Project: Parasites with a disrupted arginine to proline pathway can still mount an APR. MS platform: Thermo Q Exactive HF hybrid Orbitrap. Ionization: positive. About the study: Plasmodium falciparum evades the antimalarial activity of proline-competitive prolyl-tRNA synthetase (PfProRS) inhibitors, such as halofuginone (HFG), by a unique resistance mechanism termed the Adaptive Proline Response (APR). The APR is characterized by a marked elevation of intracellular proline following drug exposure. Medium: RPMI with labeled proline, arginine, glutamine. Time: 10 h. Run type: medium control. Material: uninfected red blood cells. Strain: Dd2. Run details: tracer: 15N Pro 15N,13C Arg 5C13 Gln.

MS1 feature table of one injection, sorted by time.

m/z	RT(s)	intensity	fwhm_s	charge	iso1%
102.128	394	1.4e6	2	-	-
143.118	394	1.3e6	1	-	-
118.065	394	4.6e5	1	-	-
74.096	395	1.3e6	11	-	-
143.118	395	1.4e6	2	-	-
156.138	395	7.9e5	3	1	11
139.123	395	7.3e5	2	1	11
171.149	395	7.0e5	3	1	11
101.071	396	1.3e6	6	-	-
74.096	396	1.3e6	1	-	-
156.138	396	8.7e5	2	-	-
172.133	396	5.1e5	5	-	-
116.107	396	3.9e5	4	1	11
195.036	396	2.4e6	5	-	-
139.123	396	9.2e5	3	1	8
264.195	396	3.9e5	4	1	19
100.112	396	6.7e5	4	1	7
146.980	397	4.7e5	3	-	-
118.065	397	4.8e5	1	-	-
100.076	398	2.6e6	1	-	-
143.118	398	1.2e6	3	1	10
194.116	398	5.0e5	1	-	-
187.225	398	1.5e6	4	-	-
195.088	398	6.4e5	6	-	-
172.133	398	4.8e5	1	-	-
74.096	398	1.3e6	4	-	-
792.589	398	1.1e6	6	1	50
790.574	398	6.8e5	3	1	50
780.589	398	4.5e5	3	1	51
197.173	398	3.8e5	7	-	-
114.066	399	2.5e6	1	-	-
788.556	399	5.1e5	2	1	43
184.073	399	6.0e5	2	-	-
456.404	399	4.4e5	4	1	27
165.114	399	7.8e5	1	-	-
172.133	399	4.5e5	5	-	-
155.154	400	4.3e5	3	1	12
195.036	400	1.2e6	3	-	-
764.557	400	4.4e5	4	1	51
794.604	400	3.2e6	5	1	46
796.620	400	1.9e6	3	1	50
101.071	400	1.0e6	2	-	-
86.950	400	8.2e5	1	-	-
198.185	401	3.0e6	6	-	-
184.073	401	9.9e5	2	-	-
136.048	401	5.0e5	3	-	-
144.982	401	4.9e5	6	-	-
796.585	401	8.5e5	3	1	47
752.557	401	4.4e5	4	1	52
454.389	402	5.7e5	3	-	-
773.623	402	5.7e5	7	-	-
442.388	402	5.3e5	4	1	38
100.076	402	2.1e6	6	-	-
86.950	402	1.9e6	3	-	-
86.951	402	1.2e6	3	-	-
87.062	402	9.5e5	3	1	3
87.063	402	5.6e5	3	1	5
195.640	402	5.0e5	3	2	13
474.357	402	4.8e5	3	1	33
195.643	402	3.9e5	3	2	17
87.398	402	7.0e5	2	-	-
118.065	402	4.8e5	17	-	-
114.066	403	1.7e6	2	-	-
448.342	404	7.6e5	3	-	-
87.398	404	2.1e6	4	-	-
87.622	404	8.3e5	3	-	-
87.511	404	6.6e5	3	-	-
87.175	404	6.0e5	3	-	-
87.623	404	3.9e5	3	-	-
87.399	404	2.3e6	3	-	-
102.128	404	1.5e6	3	-	-
731.577	404	1.2e6	3	1	21
772.620	404	1.2e6	7	-	-
87.510	404	1.1e6	3	-	-
87.174	404	1.1e6	3	-	-
450.357	404	9.1e5	3	1	31
740.559	404	6.0e5	4	1	49
196.648	404	5.8e5	3	2	17
87.286	404	4.9e5	3	-	-
196.651	404	4.2e5	3	2	32
770.604	405	1.3e6	3	1	46
107.092	405	5.9e5	3	-	-
107.093	405	4.8e5	3	-	-
84.508	405	2.3e6	1	-	-
774.635	405	8.5e5	3	1	52
772.583	405	3.7e6	3	1	47
774.600	405	3.3e6	3	1	42
730.574	405	2.7e6	3	-	-
84.619	405	1.6e6	2	-	-
190.144	406	9.1e5	3	2	14
728.558	406	8.8e5	3	1	40
719.577	406	5.7e5	6	1	37
84.731	406	4.0e5	4	-	-
84.508	406	3.4e6	3	-	-
184.073	406	2.7e6	7	-	-
84.508	406	2.0e6	5	-	-
716.558	406	1.1e6	3	1	53
190.146	406	6.9e5	4	2	18
770.567	406	5.4e5	3	1	67
190.395	406	4.7e5	4	-	-
